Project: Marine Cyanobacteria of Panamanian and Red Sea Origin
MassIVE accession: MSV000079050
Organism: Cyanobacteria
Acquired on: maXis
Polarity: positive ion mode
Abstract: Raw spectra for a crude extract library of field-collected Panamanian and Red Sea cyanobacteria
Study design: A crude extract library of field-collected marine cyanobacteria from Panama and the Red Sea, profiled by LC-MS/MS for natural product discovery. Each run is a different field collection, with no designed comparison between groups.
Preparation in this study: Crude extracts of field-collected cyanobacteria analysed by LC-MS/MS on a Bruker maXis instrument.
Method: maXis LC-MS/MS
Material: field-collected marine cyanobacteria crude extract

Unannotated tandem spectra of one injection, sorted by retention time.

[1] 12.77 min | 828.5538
118.1223;14 / 122.0948;15 / 146.1212;12 / 180.0798;11 / 184.0747;11 / 185.0782;15 / 261.1709;13 / 277.1085;13 / 288.1580;20 / 295.1160;12 / 312.2581;13 / 329.1521;10 / 334.1644;31 / 346.1637;12 / 374.1576;19 / 375.1656;13 / 392.1688;14 / 548.4682;10 / 551.2650;13 / 559.2444;10 / 658.4152;15 / 721.4313;15 / 768.5356;25 / 769.5435;15 / 770.5538;31 / 771.5556;17 / 826.6180;12 / 828.5587;100

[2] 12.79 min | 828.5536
122.0964;13 / 146.1192;17 / 184.0731;23 / 259.0955;15 / 277.1066;13 / 288.1573;25 / 295.1212;12 / 306.1685;12 / 311.2557;19 / 328.1511;14 / 330.1569;14 / 334.1640;27 / 335.1652;13 / 374.1602;40 / 375.2296;13 / 391.2088;13 / 464.3064;16 / 547.4664;12 / 552.2702;11 / 553.2784;31 / 575.3558;13 / 636.4386;12 / 656.4235;23 / 718.4531;17 / 768.5283;31 / 770.5500;47 / 826.6266;13 / 828.5595;100

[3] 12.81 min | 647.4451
165.0586;2 / 178.0651;2 / 193.0491;2 / 211.0611;4 / 229.0715;4 / 242.1195;2 / 245.1229;2 / 262.2548;1 / 263.2513;2 / 286.1497;2 / 294.1300;2 / 304.1525;5 / 322.1637;3 / 360.2392;2 / 388.2373;2 / 390.2419;3 / 405.1910;2 / 406.1895;2 / 423.1991;7 / 424.1985;2 / 475.3049;2 / 535.3221;19 / 536.3312;7 / 587.4372;1 / 591.3880;1 / 630.6149;2 / 645.4934;2 / 647.4490;100

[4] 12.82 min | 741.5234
175.0262;5 / 227.1112;5 / 311.2560;33 / 312.2614;21 / 380.3122;11 / 380.3632;6 / 393.3261;6 / 401.6567;5 / 439.3840;5 / 459.2334;6 / 460.2564;6 / 486.1977;8 / 547.4724;25 / 559.2724;27 / 560.2705;19 / 561.2790;6 / 565.4804;8 / 587.2672;14 / 619.2885;53 / 620.2944;43 / 621.2932;6 / 633.4099;5 / 655.4930;18 / 656.4974;7 / 657.4986;7 / 738.4797;5 / 738.6340;5 / 741.5259;100

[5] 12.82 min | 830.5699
122.0967;7 / 231.1057;10 / 249.1107;8 / 295.1180;22 / 306.1684;5 / 328.1520;15 / 334.1654;11 / 335.1694;7 / 338.1259;5 / 374.1615;16 / 375.1578;7 / 552.2656;7 / 553.2879;8 / 554.2868;5 / 656.4208;6 / 657.4323;5 / 658.4343;9 / 659.4402;6 / 712.5416;5 / 719.4589;6 / 749.5087;6 / 768.5446;11 / 770.5524;14 / 771.5590;6 / 827.5421;5 / 827.6155;8 / 828.5585;66 / 830.5726;100

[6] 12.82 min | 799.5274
104.1046;10 / 141.0193;5 / 146.1165;3 / 203.1625;4 / 240.2511;4 / 313.2696;4 / 359.2669;4 / 497.1430;5 / 497.3139;20 / 498.3139;6 / 543.2943;18 / 544.2903;7 / 545.2938;3 / 637.4953;3 / 795.6607;4 / 796.1475;3 / 797.6186;5 / 799.5302;100

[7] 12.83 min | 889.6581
330.2328;4 / 492.2506;4 / 521.2516;5 / 535.3337;4 / 548.2394;10 / 549.2419;11 / 550.2479;7 / 559.2388;4 / 560.2339;4 / 591.2586;11 / 592.2577;7 / 594.2679;4 / 608.2635;10 / 609.2710;33 / 609.3917;4 / 610.2729;16 / 611.2772;5 / 612.2862;4 / 646.3787;4 / 749.5093;4 / 750.5284;4 / 775.5331;11 / 776.5348;4 / 810.5139;4 / 887.5674;36 / 887.6582;100 / 887.7966;4 / 889.6634;22

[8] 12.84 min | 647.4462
147.1182;1 / 167.0668;1 / 190.1236;2 / 211.0545;1 / 213.0777;2 / 262.2562;1 / 279.1556;1 / 335.2192;1 / 349.1256;2 / 365.1864;2 / 390.2485;2 / 405.1889;2 / 423.1985;8 / 424.1990;3 / 425.2172;1 / 461.2485;3 / 462.2592;1 / 479.2606;2 / 480.2610;2 / 535.3241;35 / 535.4166;1 / 536.3275;9 / 537.3362;4 / 538.3380;1 / 591.3884;2 / 593.2820;1 / 645.4866;2 / 647.4503;100

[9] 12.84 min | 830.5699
249.1164;6 / 270.1500;8 / 277.1057;6 / 282.1484;4 / 288.1584;6 / 295.1169;16 / 314.1432;4 / 334.1648;14 / 335.1735;5 / 336.1662;7 / 352.1823;12 / 374.1496;4 / 389.1919;5 / 553.2774;8 / 554.2949;4 / 575.3608;5 / 598.4185;11 / 607.3379;5 / 658.4264;9 / 710.5368;6 / 718.4498;7 / 719.4441;5 / 768.5346;12 / 770.5559;14 / 771.5466;8 / 774.5278;4 / 828.5605;47 / 830.5743;100

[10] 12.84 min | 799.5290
109.1143;8 / 159.0706;6 / 181.0063;6 / 203.1556;11 / 228.1707;6 / 239.2306;5 / 243.0841;5 / 313.2738;9 / 332.2011;6 / 341.2811;7 / 423.4815;7 / 497.3093;33 / 497.3830;9 / 498.3153;7 / 536.2722;4 / 543.2946;13 / 544.2897;7 / 647.4617;5 / 659.5241;6 / 796.6306;7 / 796.7861;8 / 797.5388;7 / 797.6234;10 / 799.5345;100

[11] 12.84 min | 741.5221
153.0509;8 / 193.0826;6 / 207.1533;7 / 222.0921;6 / 234.1486;9 / 311.2600;17 / 327.0485;7 / 381.3205;9 / 392.3081;9 / 459.2144;8 / 460.2690;8 / 489.4399;6 / 518.2580;7 / 520.2836;7 / 521.2778;7 / 547.4780;9 / 559.2722;6 / 619.3004;10 / 620.2932;10 / 630.3964;11 / 632.4108;23 / 655.4921;23 / 656.4988;15 / 684.5153;7 / 737.6560;6 / 739.5153;6 / 739.5758;8 / 741.5285;100

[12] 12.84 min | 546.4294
110.9628;8 / 159.1132;6 / 224.1096;35 / 241.1572;8 / 268.1346;46 / 269.1389;11 / 296.3270;6 / 298.3466;22 / 351.7021;9 / 407.3411;8 / 465.3714;12 / 542.7426;6 / 543.3939;8 / 543.4995;9 / 544.2847;9 / 544.3383;9 / 544.3913;8 / 544.4503;11 / 546.4309;100

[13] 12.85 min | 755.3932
130.1580;11 / 192.1468;8 / 203.1595;8 / 252.1670;8 / 381.1552;16 / 473.2280;11 / 486.1894;9 / 489.2639;9 / 515.2337;11 / 516.2384;8 / 516.4296;11 / 559.2689;59 / 560.2692;46 / 561.2838;11 / 588.2651;9 / 589.2733;8 / 633.3062;100 / 634.3083;82 / 635.3038;32 / 636.3257;8 / 665.4417;9 / 710.4218;8 / 713.3978;11 / 751.5330;24 / 751.6237;10 / 752.5095;9 / 753.3143;11 / 753.6021;9

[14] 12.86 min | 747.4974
205.0874;18 / 206.0933;4 / 223.0979;7 / 233.0850;9 / 251.0922;42 / 252.0956;10 / 269.1045;13 / 311.2580;7 / 317.1745;6 / 403.2100;5 / 463.2298;7 / 495.2932;29 / 496.3006;9 / 520.2796;4 / 572.3911;4 / 575.3588;11 / 576.3668;5 / 582.2725;5 / 633.4235;6 / 635.3777;7 / 636.3740;4 / 687.4808;9 / 688.4896;6 / 709.3801;5 / 743.5290;6 / 744.5413;21 / 745.5411;19 / 747.5029;100

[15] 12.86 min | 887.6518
221.0651;3 / 307.0823;4 / 353.1810;3 / 393.1771;3 / 522.2371;4 / 532.2365;5 / 533.2724;3 / 539.2304;3 / 548.2357;5 / 549.2446;6 / 550.2558;9 / 591.2624;13 / 592.2629;3 / 594.2693;3 / 608.2642;14 / 609.2662;17 / 610.2685;7 / 612.2794;3 / 647.4539;3 / 663.3997;5 / 749.5286;5 / 775.5309;15 / 776.5386;13 / 777.5533;4 / 778.5574;4 / 884.6323;4 / 885.5388;4 / 887.6586;100

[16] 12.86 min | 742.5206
177.0916;9 / 187.0780;7 / 205.0849;15 / 206.0872;7 / 207.1016;6 / 223.0973;12 / 233.0807;14 / 251.0912;49 / 260.1247;6 / 269.1009;12 / 308.1485;6 / 311.2571;16 / 312.2569;6 / 380.3205;9 / 463.2267;10 / 518.2852;11 / 519.2811;14 / 548.4708;6 / 572.3868;13 / 574.3234;6 / 575.3563;8 / 630.4017;19 / 631.3941;7 / 632.4103;15 / 633.4269;11 / 655.4884;8 / 687.4791;11 / 742.5266;100

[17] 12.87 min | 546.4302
97.0113;15 / 160.7988;17 / 194.9749;16 / 224.1117;51 / 225.1181;16 / 268.1369;59 / 269.1398;19 / 270.1325;17 / 298.3501;38 / 465.3719;12 / 543.3921;32 / 543.5214;17 / 544.5118;18 / 546.4352;100

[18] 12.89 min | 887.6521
203.1458;3 / 212.0543;3 / 220.1289;3 / 433.2397;3 / 536.2442;3 / 539.2308;4 / 548.2403;4 / 549.2510;3 / 551.2833;2 / 559.2276;4 / 591.2612;11 / 608.2647;5 / 609.2709;14 / 610.2731;12 / 611.2769;3 / 625.4651;3 / 663.4179;4 / 664.4172;5 / 749.5153;4 / 775.5230;7 / 776.5297;8 / 792.4708;3 / 869.5559;4 / 884.6614;3 / 884.7099;3 / 885.3278;3 / 885.6757;3 / 887.6582;100

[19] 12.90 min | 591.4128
106.0718;6 / 109.0975;5 / 311.2555;4 / 472.2327;7 / 567.1594;6 / 573.4911;4 / 588.2959;6 / 588.4798;6 / 588.5384;4 / 589.3994;15 / 589.4385;11 / 589.4786;9 / 589.5269;4 / 591.4176;100

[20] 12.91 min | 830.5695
259.0991;4 / 260.1623;4 / 277.1073;14 / 288.1613;7 / 290.1741;5 / 295.1180;10 / 296.1218;4 / 306.1712;12 / 316.1528;4 / 332.1508;6 / 334.1660;13 / 389.2311;5 / 538.3636;5 / 552.2756;6 / 553.2784;5 / 580.4444;4 / 658.4250;8 / 659.4287;6 / 718.4559;4 / 719.4738;5 / 752.5724;4 / 768.5380;5 / 769.5582;4 / 770.5558;8 / 771.5596;8 / 827.6503;5 / 828.5623;18 / 830.5768;100

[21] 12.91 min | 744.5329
177.0905;6 / 187.0751;7 / 205.0850;28 / 207.1037;8 / 223.0959;10 / 233.0800;31 / 251.0923;100 / 252.0950;10 / 269.1026;42 / 270.1050;10 / 308.1499;6 / 460.2680;7 / 463.2293;12 / 515.3303;11 / 516.3444;5 / 523.2549;5 / 553.3699;5 / 572.3940;10 / 575.3545;19 / 627.4575;7 / 630.3923;5 / 635.3759;14 / 684.5201;11 / 685.5214;5 / 687.4805;22 / 688.4833;10 / 742.5231;29 / 744.5377;59

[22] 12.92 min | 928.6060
326.1746;14 / 344.1881;13 / 372.1797;7 / 373.1855;9 / 390.1935;9 / 391.1878;8 / 503.2461;8 / 521.2597;8 / 547.2365;8 / 563.2770;7 / 565.2448;23 / 566.2451;17 / 584.4103;7 / 593.2792;13 / 594.2786;8 / 607.2565;23 / 608.2574;7 / 635.2841;9 / 636.2903;12 / 653.3001;48 / 654.3000;23 / 808.5518;8 / 843.5568;7 / 868.5953;17 / 869.6324;7 / 925.6641;7 / 926.6729;17 / 928.6157;100

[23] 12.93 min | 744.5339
187.0757;16 / 189.0910;9 / 205.0861;20 / 215.0670;9 / 223.0952;24 / 233.0805;38 / 251.0913;78 / 252.0952;19 / 262.1466;7 / 269.1017;85 / 270.1024;8 / 305.1743;6 / 308.1492;12 / 381.2255;8 / 403.2108;7 / 460.2686;7 / 515.3347;10 / 572.3905;13 / 575.3543;21 / 627.4603;13 / 632.4152;11 / 635.3727;9 / 636.3810;8 / 684.5140;18 / 687.4791;35 / 688.4860;17 / 742.5192;23 / 744.5366;100

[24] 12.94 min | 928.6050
298.1725;5 / 326.1761;12 / 344.1920;7 / 345.1827;5 / 372.1830;15 / 373.1751;5 / 390.1880;14 / 503.2406;6 / 565.2471;23 / 566.2919;6 / 589.2321;5 / 593.2767;18 / 594.2741;8 / 595.2842;6 / 603.2651;7 / 607.2552;21 / 608.2551;6 / 651.2831;7 / 653.2949;18 / 654.2974;6 / 756.4674;7 / 757.4602;10 / 800.5499;6 / 868.5959;8 / 869.5987;10 / 925.5364;5 / 926.6678;14 / 928.6121;100

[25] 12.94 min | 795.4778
186.1269;10 / 188.1047;8 / 203.1530;9 / 204.1556;8 / 227.1953;12 / 253.9229;8 / 255.1727;6 / 275.1812;8 / 313.1788;8 / 346.2036;9 / 425.3334;8 / 481.2613;5 / 493.2538;13 / 494.2675;9 / 510.2620;6 / 511.0621;5 / 511.2711;100 / 512.2734;29 / 513.2711;7 / 514.3129;8 / 791.5670;8 / 792.5765;12 / 793.5506;15 / 793.6077;10 / 793.6749;15 / 795.4866;63

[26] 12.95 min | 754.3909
188.0531;5 / 263.0887;5 / 270.1022;8 / 326.0921;6 / 362.2965;6 / 390.2416;6 / 459.2165;9 / 473.2295;8 / 495.4479;5 / 513.2217;7 / 514.2814;7 / 559.2701;99 / 559.3524;7 / 560.2711;47 / 561.2761;11 / 562.2690;5 / 587.2656;29 / 588.2635;10 / 633.3077;100 / 634.3100;64 / 635.3185;19 / 710.3914;6 / 711.3856;7 / 750.5098;17 / 751.5190;7 / 751.6301;7 / 752.6468;7 / 754.3879;7

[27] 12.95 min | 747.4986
177.0900;3 / 187.0758;4 / 189.0919;3 / 205.0858;8 / 223.0965;6 / 233.0822;16 / 234.0853;3 / 251.0923;37 / 252.0947;5 / 269.1025;29 / 270.1070;5 / 308.1482;3 / 403.2096;3 / 463.2299;3 / 515.3342;6 / 572.3892;4 / 575.3564;11 / 576.3603;4 / 627.4604;4 / 632.4099;3 / 635.3754;6 / 636.3885;3 / 684.5165;5 / 687.4805;14 / 688.4846;5 / 744.5359;23 / 745.5426;13 / 747.5018;100

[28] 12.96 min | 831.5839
231.1054;6 / 233.1210;6 / 249.1156;10 / 259.1002;7 / 260.1596;6 / 277.1064;13 / 279.1079;7 / 288.1594;14 / 295.1160;27 / 334.1629;9 / 352.1771;10 / 392.1745;6 / 546.3103;8 / 552.2731;8 / 553.2814;29 / 656.4152;9 / 710.5352;7 / 719.4651;20 / 721.4624;6 / 760.5322;6 / 769.5527;6 / 770.5496;12 / 774.5411;6 / 775.5239;7 / 817.5395;8 / 828.5601;25 / 829.5992;22 / 831.5917;100

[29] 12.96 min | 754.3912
143.1149;6 / 188.0535;5 / 207.1018;6 / 215.0753;9 / 245.0831;9 / 254.0982;5 / 279.0848;8 / 307.0746;5 / 325.0963;8 / 381.1494;8 / 473.2336;11 / 540.4681;5 / 558.7494;6 / 559.2702;100 / 560.2753;42 / 587.2673;31 / 588.2607;13 / 588.4793;5 / 633.3049;86 / 634.3098;36 / 635.3122;22 / 709.3793;7 / 710.3794;8 / 711.3721;8 / 736.0295;5 / 750.5149;16 / 751.5229;21 / 751.5907;6

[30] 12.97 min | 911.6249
415.2186;10 / 465.2287;10 / 480.2523;9 / 503.2418;28 / 520.2493;12 / 521.2497;18 / 531.2450;7 / 547.2291;10 / 552.2701;43 / 565.2421;50 / 579.2609;100 / 580.2680;15 / 591.2520;7 / 592.2577;9 / 606.2420;25 / 607.2547;69 / 608.2527;7 / 637.3040;6 / 639.2819;69 / 640.2825;6 / 799.5565;15 / 800.5525;7 / 843.5359;14 / 857.5687;5 / 858.5581;10 / 885.5527;37 / 908.6688;8 / 911.6361;12

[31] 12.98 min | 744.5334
187.0767;6 / 188.0553;6 / 205.0845;10 / 216.1373;5 / 223.0944;5 / 233.0813;10 / 251.0907;28 / 252.0947;7 / 262.1444;5 / 269.1040;18 / 270.1054;6 / 290.1405;6 / 308.1478;8 / 309.1511;5 / 463.2338;6 / 570.3766;4 / 572.3912;11 / 575.3555;8 / 632.4139;11 / 633.4182;5 / 635.3715;6 / 684.5195;12 / 685.5249;9 / 687.4788;8 / 688.4885;7 / 742.5242;16 / 742.7181;5 / 744.5385;100

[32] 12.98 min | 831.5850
203.1129;4 / 219.2119;4 / 231.1002;6 / 277.1083;16 / 279.1247;5 / 288.1591;9 / 295.1182;15 / 296.1174;5 / 332.1469;5 / 334.1642;8 / 335.1676;7 / 337.2189;5 / 355.1346;5 / 374.1574;6 / 546.3098;5 / 552.2640;4 / 553.2756;7 / 555.2597;5 / 607.3517;7 / 659.4282;6 / 719.4695;15 / 720.4595;5 / 771.5634;6 / 775.5420;4 / 827.5942;4 / 828.5522;8 / 829.5918;34 / 831.5926;100

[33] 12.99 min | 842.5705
145.0583;5 / 272.1612;4 / 273.1479;3 / 300.1622;15 / 301.1714;4 / 318.1716;13 / 328.1537;7 / 329.1545;4 / 346.1644;26 / 347.1678;9 / 364.1760;9 / 365.1776;3 / 498.2851;5 / 503.2454;4 / 504.2552;5 / 565.2390;7 / 566.2852;4 / 567.2969;4 / 587.3528;7 / 610.4045;3 / 670.4236;9 / 671.4272;8 / 731.4578;4 / 782.5580;11 / 783.5540;6 / 784.5836;5 / 839.6056;4 / 842.5764;100

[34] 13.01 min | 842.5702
122.0938;4 / 212.1465;2 / 245.1172;2 / 254.1526;3 / 272.1625;3 / 282.1502;8 / 300.1580;8 / 318.1687;10 / 319.1764;3 / 328.1582;6 / 346.1648;20 / 347.1696;8 / 364.1764;8 / 503.2390;3 / 521.2527;4 / 565.2476;3 / 566.2783;3 / 587.3578;4 / 588.3581;2 / 670.4267;6 / 671.4379;3 / 730.4531;4 / 782.5450;11 / 783.5541;7 / 784.5611;3 / 838.5746;3 / 840.6216;5 / 842.5745;100

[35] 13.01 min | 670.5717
95.0842;5 / 109.0996;4 / 123.1128;4 / 135.1143;6 / 139.0460;5 / 140.1059;16 / 145.0989;5 / 169.1160;5 / 186.1476;5 / 188.0516;17 / 214.1383;5 / 225.1136;5 / 228.1580;21 / 229.1680;4 / 283.2665;9 / 358.2145;8 / 360.2290;4 / 372.2309;8 / 374.2708;5 / 390.2469;34 / 392.2771;76 / 393.2834;5 / 667.4277;6 / 667.5402;5 / 668.4836;5 / 668.5578;7 / 668.6141;5 / 670.5771;100

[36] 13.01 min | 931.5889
146.1140;7 / 305.0977;7 / 345.1874;7 / 372.1736;11 / 390.1855;9 / 503.2451;7 / 565.2447;16 / 566.2781;8 / 579.2650;8 / 593.2633;18 / 594.2673;11 / 606.2482;8 / 607.2557;21 / 608.2687;8 / 635.2932;10 / 636.2968;7 / 652.2777;7 / 653.2964;38 / 654.2932;20 / 655.2942;9 / 659.2347;9 / 868.5949;7 / 869.6164;14 / 870.6133;8 / 928.6107;50 / 928.6776;23 / 929.6304;54 / 931.5974;100

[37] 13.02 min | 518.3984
97.0137;6 / 113.0420;6 / 146.1188;6 / 177.9750;6 / 215.1494;7 / 222.0948;16 / 240.1037;100 / 241.1051;19 / 242.1012;5 / 502.2355;4 / 515.3604;14 / 516.3538;19 / 518.4019;55

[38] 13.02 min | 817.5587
183.1192;8 / 188.0515;10 / 312.2906;10 / 318.1681;7 / 323.1576;11 / 328.1488;11 / 334.1190;10 / 346.1706;18 / 360.2351;9 / 476.3021;8 / 482.2643;9 / 534.2528;11 / 537.2455;11 / 538.2531;21 / 539.2651;49 / 540.2675;21 / 541.2598;8 / 559.2643;7 / 591.2557;6 / 593.3039;8 / 595.4056;11 / 649.4761;6 / 706.5191;23 / 707.5318;15 / 708.5069;9 / 815.0787;9 / 815.5475;17 / 817.5620;100

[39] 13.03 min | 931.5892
277.1023;9 / 323.1108;16 / 432.2051;9 / 503.2418;9 / 504.2485;9 / 521.2496;10 / 565.2423;18 / 566.2490;15 / 566.2873;9 / 567.2290;9 / 567.3202;9 / 593.2776;28 / 599.2039;10 / 607.2504;12 / 624.2873;8 / 637.2617;9 / 652.2781;16 / 653.2944;85 / 654.3000;17 / 655.3009;10 / 659.2442;10 / 758.5143;12 / 870.6307;10 / 885.5645;11 / 928.6046;33 / 928.8192;8 / 929.6230;53 / 931.5978;100

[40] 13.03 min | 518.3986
123.1152;7 / 140.0590;6 / 141.0369;5 / 222.0893;9 / 240.1049;100 / 241.1063;15 / 242.1059;6 / 505.4476;7 / 515.3467;6 / 516.3506;9 / 516.4828;5 / 518.4005;61

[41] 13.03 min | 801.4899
111.1132;5 / 153.0114;7 / 186.1354;5 / 203.1524;22 / 418.3156;7 / 462.3516;5 / 487.2447;8 / 487.2873;4 / 493.3127;6 / 515.2510;10 / 517.2591;6 / 519.2746;11 / 526.3024;9 / 527.3163;4 / 547.2693;28 / 548.2740;8 / 549.2853;10 / 550.2714;7 / 564.2706;18 / 565.2776;28 / 566.2875;11 / 797.4856;4 / 797.7905;8 / 798.4890;5 / 801.4943;100

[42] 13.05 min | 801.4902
151.1527;8 / 173.0870;9 / 186.1278;6 / 204.1618;10 / 324.1601;8 / 461.3454;8 / 477.2692;5 / 515.2441;15 / 516.2499;20 / 519.2836;6 / 533.2573;9 / 547.2712;44 / 548.2780;16 / 562.3754;5 / 564.2747;31 / 565.2814;40 / 566.2964;8 / 798.5908;6 / 799.5192;6 / 799.6472;9 / 801.4974;100

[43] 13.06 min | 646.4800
97.0109;8 / 107.0873;6 / 135.1172;6 / 141.0511;7 / 146.1264;10 / 151.0769;7 / 152.0538;9 / 178.0694;9 / 290.2775;6 / 340.1986;8 / 358.2207;17 / 359.2278;9 / 360.2295;7 / 372.2360;11 / 373.2373;9 / 374.2331;12 / 388.2321;6 / 390.2466;100 / 391.1815;6 / 391.2525;16 / 392.2497;17 / 393.2293;6 / 587.4272;7 / 589.4360;7 / 599.7462;7 / 627.5458;7 / 630.6234;7 / 643.6146;9

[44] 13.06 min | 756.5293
118.1198;6 / 122.0966;8 / 124.0928;4 / 154.0418;4 / 265.1091;3 / 274.1384;3 / 320.1482;17 / 321.1494;9 / 460.7977;4 / 644.4102;6 / 696.5124;5 / 697.5323;6 / 711.3747;3 / 752.5307;3 / 753.5552;5 / 754.5602;4 / 754.6239;7 / 756.5383;100

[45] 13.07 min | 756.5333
118.1244;8 / 122.0973;9 / 146.1169;4 / 147.0822;6 / 228.1359;5 / 246.1432;4 / 256.1312;4 / 257.1328;4 / 274.1426;11 / 292.1574;5 / 302.1385;8 / 320.1502;36 / 321.1539;11 / 390.2482;6 / 472.2674;7 / 473.2695;5 / 515.2426;4 / 532.2881;4 / 584.3898;15 / 585.3976;6 / 644.4112;15 / 645.4215;5 / 696.5169;23 / 697.5237;9 / 698.5167;3 / 753.4244;5 / 753.5819;5 / 756.5394;100

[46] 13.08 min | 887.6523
142.1246;3 / 233.1698;3 / 360.2422;3 / 362.2610;3 / 475.2078;3 / 531.2397;3 / 539.2274;2 / 547.2362;7 / 548.2436;9 / 549.2538;6 / 551.2650;3 / 561.2487;3 / 591.2585;8 / 606.2568;4 / 607.2554;16 / 608.2587;14 / 609.2676;12 / 610.2776;4 / 611.2861;3 / 775.5397;6 / 776.5311;7 / 778.5457;3 / 883.5959;3 / 884.5645;3 / 884.6559;3 / 884.7136;3 / 885.5519;37 / 887.6568;100

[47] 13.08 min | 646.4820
97.0123;4 / 111.0236;7 / 135.1163;8 / 140.0481;7 / 141.0355;5 / 146.1186;4 / 147.1203;4 / 160.1289;4 / 178.1264;5 / 182.7803;5 / 222.0908;7 / 262.2552;5 / 356.2046;5 / 358.2216;14 / 359.2250;5 / 360.2373;7 / 364.1941;5 / 372.2365;18 / 373.2405;7 / 390.2462;100 / 391.2484;42 / 392.2462;13 / 630.6194;7 / 631.6060;5 / 632.6200;4 / 643.4330;6 / 644.4413;6 / 644.4794;7

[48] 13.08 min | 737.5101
100.0754;5 / 101.0705;7 / 134.0975;5 / 188.0544;42 / 189.0553;5 / 201.0758;7 / 203.0583;10 / 219.0992;8 / 225.0687;6 / 231.1697;7 / 295.1888;7 / 302.1467;6 / 391.2964;11 / 442.2893;9 / 467.3381;5 / 482.8187;7 / 483.2851;6 / 495.2935;14 / 575.4268;18 / 576.4265;9 / 698.4270;8 / 733.5397;9 / 734.5503;10 / 734.6091;6 / 734.7385;8 / 735.4907;22 / 735.5809;9 / 737.5164;100

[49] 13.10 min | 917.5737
480.2534;10 / 503.2391;16 / 504.2400;6 / 521.2505;16 / 531.2328;7 / 547.2315;10 / 552.2735;30 / 553.2750;9 / 565.2411;33 / 566.2456;9 / 577.2761;8 / 579.2589;67 / 580.2611;41 / 581.2645;8 / 591.2587;20 / 592.2561;7 / 606.2455;13 / 607.2531;38 / 608.2546;23 / 637.2992;10 / 639.2769;51 / 640.2829;32 / 799.5443;9 / 885.5496;19 / 886.5557;10 / 887.5677;6 / 915.5977;25 / 917.5732;100

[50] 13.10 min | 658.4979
133.0624;5 / 161.0577;11 / 179.0696;18 / 189.0522;10 / 197.0784;6 / 207.0643;36 / 208.0633;6 / 225.0750;100 / 226.0791;10 / 243.0839;6 / 355.2141;6 / 377.1929;20 / 434.2491;10 / 437.2154;8 / 438.2160;5 / 467.3382;7 / 489.3159;27 / 490.3180;12 / 546.3734;23 / 547.3795;10 / 548.3762;4 / 549.3365;19 / 550.3381;5 / 601.4401;32 / 602.4470;8 / 655.5009;6 / 656.4904;8 / 658.5001;100

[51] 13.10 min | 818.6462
95.0852;9 / 146.1147;7 / 162.0888;8 / 272.1699;9 / 306.1374;12 / 307.1375;7 / 320.1465;14 / 342.9169;9 / 346.1605;7 / 400.2461;12 / 407.2287;7 / 418.2436;12 / 431.2160;7 / 438.2784;7 / 482.2737;10 / 511.2693;21 / 537.2383;16 / 538.2525;19 / 539.2633;21 / 548.3890;12 / 594.4075;10 / 706.5253;21 / 707.5343;17 / 708.5447;8 / 762.5880;10 / 815.5450;18 / 816.5530;25 / 818.6462;100
